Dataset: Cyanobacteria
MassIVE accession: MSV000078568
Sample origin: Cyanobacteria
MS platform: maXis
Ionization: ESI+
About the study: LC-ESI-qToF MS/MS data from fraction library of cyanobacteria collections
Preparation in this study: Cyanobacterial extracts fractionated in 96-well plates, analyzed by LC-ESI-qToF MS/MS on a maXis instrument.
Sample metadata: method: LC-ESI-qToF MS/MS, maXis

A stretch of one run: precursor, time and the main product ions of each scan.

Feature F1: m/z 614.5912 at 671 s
502.3210 = 100, 372.1920 = 54, 311.9210 = 43, 503.3139 = 40, 173.1544 = 36,
221.1373 = 36, 248.2145 = 36, 437.2494 = 35, 611.4153 = 34, 226.9539 = 34,
390.1915 = 34, 374.2364 = 33, 282.2511 = 32, 320.8608 = 32, 453.2112 = 32,
578.3451 = 32, 184.8962 = 32, 585.1599 = 32, 345.0331 = 31, 395.1760 = 31,
549.3566 = 31, 520.3416 = 30

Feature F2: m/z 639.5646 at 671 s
226.9505 = 100, 637.3932 = 72, 637.5110 = 54, 311.2958 = 50, 268.9697 = 47,
283.2641 = 47, 555.3047 = 41, 430.9081 = 38, 265.9661 = 37, 636.4907 = 37,
637.5520 = 36, 469.3297 = 35, 122.0954 = 34, 255.2313 = 34, 332.9625 = 34,
574.1753 = 34, 439.9663 = 33, 271.0786 = 32, 500.8966 = 32, 637.1710 = 32,
639.5690 = 32, 277.1299 = 31

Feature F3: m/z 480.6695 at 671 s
441.2991 = 100, 98.9817 = 65, 442.2968 = 46, 443.3073 = 35, 433.3306 = 24,
226.9658 = 23, 477.5052 = 23, 146.0628 = 22, 173.0419 = 22, 256.3108 = 21,
128.1533 = 21, 477.3207 = 20, 142.1670 = 20, 353.2532 = 20, 478.1557 = 20,
149.0319 = 19, 276.1602 = 19, 278.1052 = 19, 442.3568 = 19, 158.9605 = 19,
261.1435 = 18, 364.9110 = 18

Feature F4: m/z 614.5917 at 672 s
502.3202 = 100, 390.1899 = 92, 391.1978 = 44, 503.3136 = 33, 612.4175 = 32,
566.5945 = 30, 392.1077 = 28, 149.0450 = 27, 255.9567 = 26, 320.8814 = 25,
233.9303 = 24, 284.2764 = 24, 447.9067 = 24, 572.9349 = 24, 277.1326 = 23,
133.0853 = 23, 122.0950 = 22, 455.2752 = 22, 504.3116 = 21, 557.0020 = 21,
584.8985 = 21, 502.3882 = 21

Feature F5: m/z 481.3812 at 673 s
441.3015 = 100, 442.3025 = 29, 478.5114 = 26, 351.1873 = 24, 242.2781 = 23,
479.4084 = 21, 150.1303 = 20, 312.0859 = 19, 443.3104 = 19, 226.9472 = 19,
195.9989 = 18, 453.2143 = 18, 331.1669 = 17, 189.0119 = 17, 98.9890 = 17,
478.2861 = 17, 238.2594 = 16, 265.9557 = 16, 290.1877 = 16, 296.9000 = 15,
479.4868 = 15, 241.1304 = 15

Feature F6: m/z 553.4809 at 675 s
497.2794 = 100, 498.2831 = 45, 551.3539 = 32, 499.2868 = 11, 551.6259 = 10,
441.2173 = 9, 550.6315 = 9, 464.5055 = 5, 265.9650 = 5, 499.3491 = 5,
500.2990 = 4, 508.5413 = 4, 511.3884 = 4, 226.9531 = 4, 442.2165 = 4,
418.9370 = 4, 505.4380 = 4, 551.0298 = 3, 177.1060 = 3, 267.2939 = 3,
415.2068 = 3, 303.1443 = 3

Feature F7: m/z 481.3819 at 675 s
441.2990 = 100, 442.3004 = 64, 375.2206 = 33, 275.1845 = 33, 479.4337 = 31,
312.0814 = 30, 443.3242 = 27, 478.7761 = 27, 175.9536 = 26, 432.0251 = 26,
158.0605 = 25, 438.4050 = 25, 142.1617 = 25, 163.1540 = 25, 312.1095 = 25,
312.8376 = 25, 288.1605 = 24, 342.2653 = 24, 435.3482 = 24, 478.2701 = 24,
478.3448 = 24, 478.5197 = 24

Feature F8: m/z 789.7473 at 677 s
279.0851 = 100, 226.9513 = 95, 158.9690 = 85, 673.4532 = 83, 729.5314 = 82,
583.8671 = 77, 786.5735 = 71, 677.4222 = 65, 787.5471 = 55, 617.3869 = 54,
723.8036 = 46, 170.0959 = 43, 138.1289 = 41, 178.0975 = 41, 355.1423 = 41,
557.0519 = 41, 566.2961 = 41, 731.5541 = 41, 235.1027 = 40, 243.9443 = 40,
371.1920 = 39, 674.4832 = 39

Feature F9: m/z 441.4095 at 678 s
438.5034 = 100, 439.5053 = 64, 439.2299 = 16, 438.2331 = 15, 371.1617 = 12,
232.1279 = 11, 231.0923 = 9, 203.0663 = 9, 286.0725 = 9, 275.1010 = 8,
198.0842 = 8, 197.2087 = 8, 382.7806 = 8, 206.9922 = 8, 306.8997 = 7,
169.0177 = 7, 385.1667 = 7, 439.3193 = 7, 372.1617 = 7, 374.8612 = 7,
217.9252 = 6, 438.8743 = 6

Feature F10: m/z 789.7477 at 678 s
226.9517 = 100, 158.9619 = 76, 279.0862 = 58, 677.4185 = 52, 787.5461 = 50,
729.5212 = 45, 280.0922 = 44, 505.2749 = 41, 235.0952 = 40, 730.5126 = 40,
786.0406 = 39, 678.4122 = 33, 763.8411 = 31, 297.0985 = 31, 217.0879 = 30,
617.4012 = 28, 456.3135 = 27, 515.8912 = 27, 311.8869 = 27, 106.9564 = 26,
583.8853 = 26, 584.4095 = 26

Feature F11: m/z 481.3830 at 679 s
441.2992 = 100, 442.2971 = 82, 478.5093 = 34, 140.1445 = 33, 210.0435 = 27,
243.9458 = 26, 478.2956 = 26, 256.2993 = 26, 479.1967 = 25, 127.1497 = 25,
347.2219 = 24, 393.1977 = 24, 397.2879 = 24, 442.1483 = 24, 478.2607 = 24,
276.0854 = 23, 204.8736 = 22, 478.7700 = 22, 434.3177 = 22, 478.3277 = 22,
255.2952 = 21, 256.2578 = 21

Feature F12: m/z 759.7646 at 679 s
757.5676 = 100, 226.9500 = 85, 647.4441 = 83, 757.4769 = 70, 362.9233 = 66,
691.4955 = 51, 121.1026 = 47, 248.2126 = 46, 423.2079 = 44, 758.2098 = 44,
718.4960 = 43, 352.8976 = 42, 755.4659 = 42, 84.8952 = 41, 124.1388 = 41,
392.2790 = 41, 411.2173 = 40, 480.3342 = 40, 536.3226 = 40, 441.2952 = 39,
553.3984 = 38, 319.1071 = 37

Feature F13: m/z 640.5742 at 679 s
638.0905 = 100, 151.9660 = 90, 312.3123 = 90, 638.3267 = 84, 506.9422 = 82,
198.9533 = 80, 371.1758 = 80, 638.9251 = 80, 186.0789 = 79, 158.9618 = 77,
617.4124 = 77, 213.1027 = 75, 638.4818 = 75, 227.9573 = 74, 509.3309 = 72,
599.4060 = 72, 605.8976 = 72, 226.9558 = 71, 363.1656 = 69, 430.9076 = 69,
537.4139 = 69, 601.3996 = 69

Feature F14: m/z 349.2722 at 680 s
347.1767 = 100, 142.1187 = 50, 347.1526 = 41, 218.1195 = 37, 347.1017 = 27

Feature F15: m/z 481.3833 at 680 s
441.3000 = 100, 442.3059 = 59, 479.2648 = 29, 479.2260 = 26, 478.3147 = 22,
179.1851 = 18, 309.1597 = 17, 474.3058 = 16, 158.9659 = 16, 162.9403 = 16,
266.0911 = 16, 463.3801 = 15, 276.0859 = 15, 175.0568 = 14, 283.0388 = 14,
479.4721 = 14, 346.9964 = 14, 352.8174 = 14, 401.2964 = 14, 175.9504 = 13,
163.1410 = 13, 256.2711 = 13

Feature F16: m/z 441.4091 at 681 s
438.5050 = 100, 439.5073 = 92, 438.2560 = 21, 371.1631 = 19, 439.3416 = 16,
271.1630 = 13, 419.2106 = 13, 399.1960 = 13, 171.0995 = 11, 176.2282 = 11,
438.7891 = 11, 258.9926 = 11, 439.1466 = 11, 331.1705 = 11, 315.1536 = 11,
399.2441 = 11, 273.0667 = 10, 315.1015 = 10, 317.0754 = 10, 407.2868 = 10,
439.2810 = 10, 439.7747 = 10

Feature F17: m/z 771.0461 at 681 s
226.9535 = 100, 498.9059 = 32, 566.8825 = 30, 634.8792 = 25, 430.9205 = 23,
362.9248 = 22, 323.1594 = 18, 208.1429 = 13, 187.0992 = 12, 500.9086 = 12,
264.1579 = 11, 440.3576 = 11, 194.1176 = 11, 336.2314 = 11, 590.4020 = 11,
300.9938 = 11, 636.8831 = 11, 261.1139 = 10, 298.9193 = 10, 582.3701 = 10,
608.8479 = 10, 345.2356 = 10

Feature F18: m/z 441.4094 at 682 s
438.5034 = 100, 439.5085 = 58, 371.1624 = 13, 439.2505 = 11, 366.3478 = 11,
278.2363 = 11, 394.3641 = 10, 439.1460 = 10, 412.2162 = 9, 186.2263 = 9,
377.8697 = 9, 240.2658 = 8, 438.2286 = 8, 439.3372 = 8, 439.3889 = 8,
150.1423 = 8, 242.2820 = 8, 302.7739 = 8, 209.1169 = 7, 315.1223 = 7,
271.1496 = 7, 191.0909 = 7

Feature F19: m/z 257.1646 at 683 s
213.0222 = 100, 240.1486 = 78, 190.0910 = 74, 240.0499 = 70, 255.1113 = 61,
179.1429 = 59, 225.1371 = 59, 213.1326 = 58, 255.1866 = 58, 255.1603 = 57,
172.0767 = 55, 239.1496 = 39

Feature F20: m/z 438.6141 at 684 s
214.2524 = 100, 411.3723 = 84, 231.0781 = 77, 197.2039 = 72, 301.1730 = 70,
232.9857 = 69, 371.1638 = 69, 321.8690 = 68, 137.1021 = 66, 381.3276 = 62,
360.2495 = 61, 207.1047 = 59, 436.8235 = 59, 129.9793 = 58, 332.1775 = 58,
433.7888 = 58, 158.9599 = 55, 165.0096 = 54, 436.2144 = 54, 231.0267 = 53,
242.2747 = 53, 271.1299 = 53

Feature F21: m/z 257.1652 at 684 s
255.1898 = 100, 213.1442 = 45, 219.0967 = 45, 255.1485 = 45, 130.0928 = 44

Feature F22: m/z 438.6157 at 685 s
300.9591 = 100, 265.9630 = 81, 284.3118 = 77, 373.1749 = 72, 407.2445 = 65,
254.8742 = 62, 354.1261 = 61, 434.1104 = 59, 172.1152 = 58, 182.9680 = 58,
436.3628 = 58, 197.9722 = 57, 358.1476 = 57, 361.1928 = 55, 372.1655 = 55,
216.9159 = 54, 332.9599 = 52, 391.2196 = 52, 436.2189 = 52, 323.1433 = 51,
371.1645 = 39, 436.2709 = 36

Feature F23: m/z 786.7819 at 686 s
279.0834 = 100, 280.0914 = 93, 430.9119 = 81, 784.5391 = 79, 719.8599 = 75,
730.5311 = 72, 583.8782 = 71, 707.5247 = 70, 617.4173 = 68, 708.5442 = 66,
595.4233 = 60, 784.1924 = 58, 783.1932 = 56, 318.1411 = 53, 729.5364 = 53,
243.9676 = 52, 373.0873 = 50, 226.9505 = 50, 160.9624 = 48, 634.9429 = 48,
770.6255 = 48, 312.1400 = 46

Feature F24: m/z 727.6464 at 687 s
226.9515 = 100, 592.8096 = 70, 524.8151 = 58, 243.9384 = 57, 660.4500 = 55,
685.4325 = 55, 483.2186 = 53, 685.4993 = 52, 337.1429 = 51, 362.9326 = 51,
660.8182 = 51, 308.1438 = 50, 661.7918 = 50, 725.5319 = 50, 363.1942 = 49,
689.5105 = 49, 122.1004 = 48, 320.8587 = 46, 386.1221 = 46, 318.9669 = 45,
294.9425 = 44, 420.8823 = 44

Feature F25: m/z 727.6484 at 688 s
226.9545 = 100, 685.4308 = 74, 686.4434 = 71, 321.8659 = 67, 401.2535 = 61,
252.8867 = 60, 683.4679 = 56, 309.2098 = 54, 243.9476 = 53, 369.1945 = 53,
524.3408 = 53, 660.5774 = 53, 593.8137 = 51, 474.9481 = 49, 672.5156 = 49,
488.9870 = 48, 294.9286 = 45, 489.8894 = 45, 347.1940 = 44, 352.8896 = 44,
381.3123 = 44, 702.8447 = 44

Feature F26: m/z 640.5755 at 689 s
283.2621 = 100, 637.5464 = 93, 570.3194 = 92, 640.5788 = 92, 606.8986 = 83,
293.1771 = 82, 352.8073 = 82, 284.2683 = 80, 171.0638 = 77, 195.1119 = 77,
226.9551 = 75, 283.3213 = 75, 311.2881 = 75, 167.0205 = 72, 236.1759 = 72,
637.3861 = 70, 261.1301 = 69, 158.9652 = 68, 426.2793 = 68, 507.7935 = 68,
593.1932 = 65, 362.9323 = 63

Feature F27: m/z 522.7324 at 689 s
455.3083 = 100, 184.8883 = 88, 271.3135 = 62, 203.1133 = 50, 249.9194 = 48,
463.3295 = 48, 520.5418 = 48, 477.4038 = 43, 320.8579 = 43, 251.1256 = 41,
486.2892 = 41, 503.2973 = 41, 520.7919 = 41, 191.0340 = 37, 455.2550 = 37,
151.9676 = 36, 158.9609 = 36, 479.2419 = 36, 354.3675 = 35, 487.8964 = 35,
264.9381 = 34, 270.3187 = 34

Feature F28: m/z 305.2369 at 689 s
303.1089 = 100, 303.1413 = 93, 293.9556 = 59, 224.2461 = 58, 265.1390 = 57,
270.1813 = 53, 109.0983 = 49, 212.2397 = 40, 253.9746 = 40

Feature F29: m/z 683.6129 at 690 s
226.9534 = 100, 430.9146 = 99, 129.9939 = 69, 184.8915 = 66, 404.2563 = 66,
667.4974 = 59, 352.1834 = 56, 213.0811 = 55, 243.1247 = 55, 426.3573 = 55,
636.2988 = 55, 648.4218 = 55, 365.3015 = 54, 527.8778 = 54, 531.0919 = 53,
627.4511 = 53, 113.0363 = 50, 158.9709 = 50, 265.9610 = 50, 283.2610 = 50,
304.2303 = 50, 337.1427 = 50

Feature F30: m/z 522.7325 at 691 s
270.3302 = 100, 455.3287 = 100, 455.3113 = 95, 519.4742 = 93, 441.3025 = 91,
456.3178 = 87, 520.3226 = 87, 455.2921 = 85, 503.3079 = 83, 519.3019 = 67,
520.4315 = 65, 252.9775 = 64, 238.2453 = 63, 493.5619 = 63, 161.1388 = 60,
520.8533 = 60, 184.8898 = 57, 271.3207 = 57, 198.1454 = 56, 200.8351 = 56,
519.8507 = 56, 130.1532 = 55

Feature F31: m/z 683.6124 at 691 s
680.5862 = 100, 681.4359 = 100, 341.0422 = 88, 681.3837 = 86, 430.9041 = 82,
301.7238 = 80, 600.9059 = 79, 128.0304 = 77, 227.1643 = 77, 681.5156 = 77,
272.1612 = 76, 552.3116 = 74, 177.1102 = 73, 495.5841 = 73, 614.3278 = 73,
653.5208 = 73, 345.1885 = 71, 494.5658 = 71, 604.5598 = 71, 270.9808 = 70,
295.1859 = 68, 150.1267 = 67

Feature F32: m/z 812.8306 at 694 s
265.9674 = 100, 226.9520 = 90, 605.9086 = 86, 608.8867 = 68, 369.2218 = 67,
279.0889 = 66, 498.9041 = 63, 129.9805 = 59, 323.1241 = 59, 715.4828 = 57,
808.5095 = 55, 227.9563 = 54, 362.9240 = 52, 255.9352 = 51, 430.9131 = 51,
494.5696 = 51, 588.4109 = 51, 328.2589 = 50, 704.4225 = 50, 210.1263 = 49,
264.0874 = 49, 469.9234 = 49

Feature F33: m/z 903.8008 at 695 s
226.9531 = 100, 362.9265 = 42, 566.8860 = 23, 634.8757 = 21, 441.2965 = 19,
498.8987 = 18, 902.1151 = 16, 901.9836 = 13, 243.9448 = 11, 770.8418 = 10,
804.8304 = 10, 360.1823 = 10, 776.5325 = 10, 447.9136 = 10, 432.2242 = 9,
625.2459 = 9, 771.8538 = 9, 158.9612 = 9, 265.9652 = 9, 301.1808 = 9,
352.1503 = 9, 880.2449 = 9

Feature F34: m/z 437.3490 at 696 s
184.8863 = 100, 435.2416 = 89, 185.8894 = 56, 216.9241 = 51, 300.9810 = 51,
434.2086 = 48, 271.0724 = 46, 435.2126 = 46, 162.9980 = 45, 301.2227 = 43,
331.1642 = 43, 437.3456 = 43, 315.1519 = 42, 199.1661 = 41, 369.1841 = 41,
382.3826 = 41, 435.7523 = 41, 226.9424 = 39, 232.9039 = 39, 434.2838 = 31,
371.1632 = 29

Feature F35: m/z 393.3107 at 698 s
226.9492 = 100, 158.9647 = 76, 187.0296 = 50, 359.2243 = 44, 391.2382 = 44,
284.8212 = 43, 146.9789 = 42, 242.2420 = 41, 257.0668 = 41, 172.1095 = 38,
327.0673 = 37, 391.1868 = 37, 377.1906 = 35, 391.2800 = 35

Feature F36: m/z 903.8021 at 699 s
226.9513 = 100, 702.8683 = 39, 362.9260 = 24, 770.8546 = 22, 634.8808 = 22,
430.9153 = 19, 498.9033 = 16, 901.6422 = 14, 284.2975 = 12, 307.1185 = 11,
838.8510 = 11, 256.1584 = 11, 537.9106 = 11, 292.9612 = 11, 309.2177 = 11,
294.9375 = 10, 267.1198 = 10, 533.2139 = 10, 270.9815 = 10, 355.8833 = 10,
427.2053 = 10, 495.5587 = 10

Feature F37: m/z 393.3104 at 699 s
158.9697 = 100, 391.1998 = 60, 323.0574 = 57, 186.1063 = 43, 255.0647 = 43,
256.9653 = 42, 356.1470 = 42, 150.9815 = 40, 284.0165 = 40, 225.1062 = 38,
391.2352 = 38, 134.9988 = 36, 206.1514 = 36, 226.9502 = 34

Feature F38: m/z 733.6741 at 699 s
226.9517 = 100, 673.4653 = 76, 279.0862 = 60, 430.9062 = 46, 297.0925 = 46,
621.3619 = 41, 731.4141 = 40, 235.0950 = 38, 362.9283 = 29, 674.4654 = 27,
464.8794 = 24, 622.3681 = 24, 432.9957 = 24, 189.1120 = 24, 569.3240 = 24,
617.4155 = 24, 261.0810 = 23, 219.0697 = 22, 541.3462 = 22, 253.0698 = 21,
311.7954 = 21, 353.1658 = 21

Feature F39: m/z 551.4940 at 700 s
481.2675 = 100, 549.3683 = 80, 503.4304 = 61, 505.5302 = 52, 265.9635 = 48,
179.0785 = 47, 272.1623 = 44, 313.1995 = 44, 136.1168 = 44, 171.0573 = 40,
301.1170 = 38, 493.3208 = 38, 548.8496 = 38, 130.1537 = 37, 466.2526 = 37,
226.9583 = 36, 481.3472 = 36, 512.4303 = 36, 134.9945 = 35, 254.2872 = 35,
149.1294 = 34, 217.1045 = 34

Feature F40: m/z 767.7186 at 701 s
498.9040 = 100, 226.9524 = 93, 430.9108 = 67, 634.8729 = 62, 158.9637 = 52,
566.8966 = 48, 765.5232 = 43, 362.9223 = 33, 265.9663 = 30, 543.2737 = 29,
463.3055 = 28, 207.0670 = 24, 228.9561 = 23, 361.9879 = 23, 627.3410 = 21,
90.9775 = 21, 494.5722 = 21, 441.3084 = 20, 265.1862 = 20, 267.0266 = 20,
702.8859 = 20, 246.1077 = 19

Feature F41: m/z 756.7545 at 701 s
647.4423 = 100, 753.4979 = 94, 129.9904 = 80, 535.3201 = 80, 753.5371 = 80,
465.2922 = 76, 158.9659 = 74, 364.0730 = 64, 191.0711 = 63, 379.9176 = 63,
184.8869 = 61, 550.0436 = 61, 261.0807 = 60, 280.0873 = 60, 465.2192 = 60,
294.9410 = 58, 403.2157 = 58, 485.4243 = 58, 297.1080 = 57, 306.1825 = 57,
688.7837 = 57, 728.4784 = 57

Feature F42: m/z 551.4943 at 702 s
481.2629 = 100, 549.3379 = 77, 513.3965 = 47, 122.1007 = 44, 221.2653 = 43,
362.9335 = 42, 424.3071 = 39, 549.4055 = 38, 469.2401 = 36, 147.0079 = 36,
255.2263 = 36, 311.2856 = 35, 184.8808 = 34, 243.9493 = 34, 494.4111 = 34,
548.3369 = 34, 171.0710 = 33, 282.3026 = 32, 329.2373 = 32, 334.8461 = 32,
425.2174 = 32, 430.9101 = 32

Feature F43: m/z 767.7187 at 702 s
226.9514 = 100, 498.9070 = 34, 430.9168 = 29, 362.9287 = 28, 566.8906 = 26,
158.9666 = 17, 294.9375 = 17, 655.3943 = 17, 463.2953 = 16, 634.8746 = 14,
423.0825 = 14, 163.1276 = 13, 332.3350 = 12, 702.8561 = 12, 543.2701 = 12,
353.2347 = 11, 469.9373 = 11, 765.6156 = 11, 393.2047 = 10, 560.0684 = 10,
597.4285 = 10, 669.4409 = 10

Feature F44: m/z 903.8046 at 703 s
226.9502 = 100, 362.9272 = 30, 770.8431 = 23, 430.9124 = 20, 702.8515 = 19,
634.8774 = 18, 138.1259 = 14, 158.9621 = 14, 235.1077 = 11, 306.8955 = 11,
703.4274 = 11, 240.0947 = 11, 294.9344 = 11, 482.5510 = 11, 495.5617 = 10,
469.3422 = 10, 608.9464 = 10, 159.0041 = 10, 647.0618 = 10, 244.9564 = 9,
258.1080 = 9, 470.9126 = 9

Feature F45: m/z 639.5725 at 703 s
283.2600 = 100, 226.9538 = 44, 570.3191 = 41, 311.2954 = 40, 129.9896 = 36,
636.4193 = 33, 422.9132 = 32, 569.3130 = 31, 441.3053 = 29, 538.2737 = 28,
251.1729 = 26, 218.0708 = 25, 151.1250 = 25, 277.1693 = 25, 606.3840 = 24,
166.0909 = 23, 211.0847 = 22, 468.8321 = 22, 636.3792 = 22, 270.9799 = 21,
515.2952 = 21, 599.4026 = 21

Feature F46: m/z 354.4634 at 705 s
272.0392 = 100, 226.9630 = 97, 311.1165 = 93, 216.9198 = 91, 213.1134 = 82,
285.1499 = 81, 228.2298 = 79, 270.2667 = 79, 310.8744 = 74, 187.0593 = 70,
218.9241 = 70, 311.1692 = 67, 125.0978 = 61, 203.1051 = 61

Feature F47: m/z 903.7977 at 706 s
226.9494 = 100, 634.8690 = 29, 498.9026 = 20, 494.5630 = 19, 702.8537 = 19,
362.9314 = 19, 566.8900 = 16, 770.8354 = 15, 430.9030 = 14, 661.3098 = 13,
621.4904 = 12, 566.9412 = 11, 187.0565 = 11, 270.9934 = 10, 899.7139 = 10,
902.1331 = 10, 181.0559 = 10, 310.8323 = 10, 382.3003 = 10, 697.1549 = 10,
716.6541 = 10, 736.8435 = 9

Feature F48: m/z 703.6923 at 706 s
430.9124 = 100, 226.9508 = 49, 158.9630 = 39, 566.8843 = 39, 362.9229 = 31,
591.3879 = 30, 498.8964 = 27, 592.3799 = 21, 431.9119 = 17, 701.4363 = 14,
701.3928 = 14, 479.2619 = 12, 136.1127 = 11, 271.0794 = 10, 635.8685 = 10,
371.1591 = 9, 497.9338 = 9, 364.9333 = 9, 106.9499 = 8, 228.9495 = 8,
295.0864 = 8, 401.2303 = 8

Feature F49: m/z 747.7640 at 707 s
709.3770 = 100, 711.3829 = 25, 710.3830 = 24, 653.3114 = 9, 745.8427 = 9,
226.9508 = 9, 523.3172 = 8, 623.3472 = 7, 693.3410 = 7, 745.5406 = 7,
745.6301 = 7, 447.9009 = 7, 430.9094 = 7, 680.4918 = 7, 683.4341 = 6,
325.0585 = 6, 321.2615 = 6, 327.1929 = 6, 659.3621 = 6, 635.4343 = 6,
204.1074 = 5, 542.8036 = 5

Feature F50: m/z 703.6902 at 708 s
591.3825 = 100, 226.9504 = 86, 430.9128 = 71, 592.3828 = 70, 498.8999 = 50,
158.9641 = 45, 701.3911 = 42, 566.8919 = 41, 362.9310 = 35, 479.2644 = 29,
322.1700 = 20, 469.9151 = 19, 634.8782 = 19, 666.4110 = 18, 294.9412 = 16,
564.8807 = 16, 521.3299 = 15, 275.2320 = 14, 500.9129 = 14, 234.1503 = 14,
596.9559 = 14, 436.9323 = 14

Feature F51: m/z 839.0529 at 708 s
226.9507 = 100, 362.9264 = 39, 430.9083 = 32, 566.8824 = 32, 702.8679 = 30,
634.8724 = 30, 158.9636 = 26, 771.4839 = 20, 710.5260 = 15, 292.9676 = 14,
431.9019 = 12, 835.5666 = 12, 227.2060 = 11, 770.8416 = 11, 836.4952 = 11,
836.6353 = 11, 310.9201 = 11, 408.9636 = 10, 641.8329 = 10, 129.9942 = 10,
537.9147 = 10, 733.4854 = 10

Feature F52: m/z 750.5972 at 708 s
709.3776 = 100, 711.3749 = 64, 710.3829 = 39, 712.3840 = 22, 747.5717 = 14,
226.9504 = 13, 748.5981 = 10, 693.3577 = 10, 695.3417 = 10, 683.4389 = 8,
362.9370 = 8, 713.3976 = 7, 748.4903 = 7, 747.8427 = 6, 523.3420 = 5,
746.8575 = 5, 631.4407 = 4, 748.8341 = 4, 123.1007 = 4, 350.2004 = 4,
163.0054 = 4, 310.8956 = 4

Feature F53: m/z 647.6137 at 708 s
136.1080 = 100, 535.3187 = 90, 165.0611 = 88, 645.4915 = 74, 475.3089 = 73,
149.0606 = 68, 362.9151 = 57, 423.2017 = 54, 226.9510 = 52, 211.0617 = 52,
645.3906 = 48, 611.9442 = 47, 605.2831 = 46, 456.8347 = 45, 193.0555 = 43,
515.8745 = 43, 638.8723 = 43, 158.9657 = 40, 184.8913 = 40, 443.9265 = 40,
194.0534 = 39, 367.1488 = 38

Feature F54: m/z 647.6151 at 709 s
535.3242 = 100, 211.0626 = 64, 645.4830 = 52, 536.3222 = 50, 423.1992 = 46,
129.9892 = 43, 644.4781 = 38, 475.2879 = 38, 537.3149 = 37, 379.9355 = 27,
430.9313 = 27, 587.4207 = 27, 375.9127 = 26, 378.8968 = 24, 411.3817 = 24,
607.5183 = 23, 193.0570 = 22, 424.1853 = 22, 269.0615 = 22, 125.0202 = 21,
226.9490 = 21, 251.0539 = 21

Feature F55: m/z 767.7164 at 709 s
543.2677 = 100, 655.3911 = 83, 226.9530 = 81, 430.9126 = 50, 498.9017 = 40,
362.9282 = 37, 656.3932 = 33, 544.2634 = 30, 463.3044 = 27, 634.8699 = 23,
566.8863 = 23, 657.3871 = 22, 445.2907 = 21, 158.9632 = 19, 464.3031 = 19,
765.4844 = 17, 525.2701 = 16, 703.5066 = 16, 546.2727 = 13, 567.9407 = 13,
339.3247 = 12, 507.2975 = 12

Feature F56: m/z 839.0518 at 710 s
226.9521 = 100, 702.8693 = 33, 566.8900 = 31, 362.9215 = 26, 567.8929 = 24,
430.9131 = 23, 770.8400 = 16, 359.8696 = 15, 294.9357 = 14, 703.5040 = 14,
158.9642 = 13, 265.9685 = 12, 498.8993 = 12, 771.4823 = 11, 707.5178 = 11,
293.2167 = 11, 567.0164 = 11, 679.4758 = 10, 505.5647 = 10, 668.3602 = 10,
198.9612 = 10, 282.9740 = 10

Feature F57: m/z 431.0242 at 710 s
226.9520 = 100, 158.9620 = 33, 429.3152 = 31, 415.2454 = 22, 294.9389 = 19,
227.9558 = 14, 429.2762 = 13, 362.9186 = 13, 228.9521 = 9, 429.2394 = 9,
188.1006 = 9, 137.0872 = 8, 217.1205 = 8, 306.1256 = 8, 389.3083 = 8,
195.1264 = 8, 123.1208 = 7, 260.0423 = 7, 428.3989 = 7, 359.9677 = 7,
303.0593 = 7, 135.0795 = 6

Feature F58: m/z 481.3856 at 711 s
441.2979 = 100, 442.2952 = 37, 210.1180 = 28, 357.1420 = 25, 256.2731 = 24,
225.9483 = 22, 155.0670 = 21, 435.2459 = 21, 478.5277 = 21, 443.2859 = 21,
478.2812 = 21, 226.9544 = 20, 235.0009 = 20, 261.1215 = 20, 309.2003 = 20,
371.1634 = 20, 479.4612 = 20, 249.1281 = 20, 434.3580 = 20, 397.1322 = 20,
343.1251 = 19, 479.2569 = 18

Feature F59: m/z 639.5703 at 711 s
569.3120 = 100, 637.3876 = 48, 226.9492 = 45, 637.5083 = 41, 439.2631 = 40,
383.2055 = 38, 622.6030 = 37, 310.3209 = 36, 124.1230 = 35, 156.0820 = 34,
381.2979 = 34, 430.9465 = 34, 495.3050 = 34, 163.0772 = 33, 419.1584 = 32,
235.0620 = 31, 201.9784 = 31, 261.1343 = 31, 333.9364 = 31, 172.1147 = 29,
308.3018 = 29, 371.1787 = 29

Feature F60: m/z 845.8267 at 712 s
279.0847 = 100, 226.9484 = 82, 842.6444 = 70, 297.0954 = 58, 217.1059 = 45,
251.0931 = 45, 673.4602 = 43, 841.6820 = 42, 734.4795 = 39, 345.8975 = 38,
842.1693 = 38, 404.9166 = 37, 786.5851 = 36, 674.4620 = 36, 843.5974 = 36,
311.0669 = 35, 733.4910 = 35, 787.5932 = 35, 261.0756 = 33, 279.1204 = 33,
567.3936 = 32, 129.9894 = 32

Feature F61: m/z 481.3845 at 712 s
441.2950 = 100, 185.8852 = 15, 479.2392 = 14, 135.1114 = 13, 478.7890 = 13,
161.0978 = 13, 478.3406 = 12, 303.1103 = 12, 369.7720 = 12, 390.1673 = 12,
479.1765 = 12, 479.4215 = 12, 413.3399 = 11, 472.4752 = 11, 442.2973 = 11,
479.5468 = 11, 283.1404 = 10, 317.1286 = 10, 479.2104 = 10, 226.9476 = 9,
478.5231 = 8

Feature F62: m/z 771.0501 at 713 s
226.9507 = 100, 703.5089 = 58, 767.5204 = 48, 362.9238 = 46, 498.8982 = 45,
634.8646 = 28, 769.5134 = 24, 430.9075 = 23, 566.8967 = 21, 704.5261 = 20,
768.5115 = 20, 294.9438 = 17, 701.3947 = 17, 150.1238 = 16, 703.8692 = 15,
702.8527 = 15, 767.4208 = 15, 469.9356 = 15, 704.4904 = 15, 177.1123 = 14,
769.4668 = 14, 655.3768 = 11

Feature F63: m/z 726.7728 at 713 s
723.4927 = 100, 499.2419 = 78, 419.2763 = 64, 724.4986 = 53, 181.0535 = 48,
253.0692 = 46, 309.1312 = 32, 685.4376 = 32, 439.2484 = 32, 501.2505 = 29,
611.3635 = 28, 551.4136 = 26, 235.0591 = 26, 477.3142 = 23, 500.2437 = 23,
270.9700 = 22, 207.0664 = 21, 552.3839 = 21, 315.1616 = 20, 320.8578 = 19,
175.0397 = 19, 248.1328 = 18
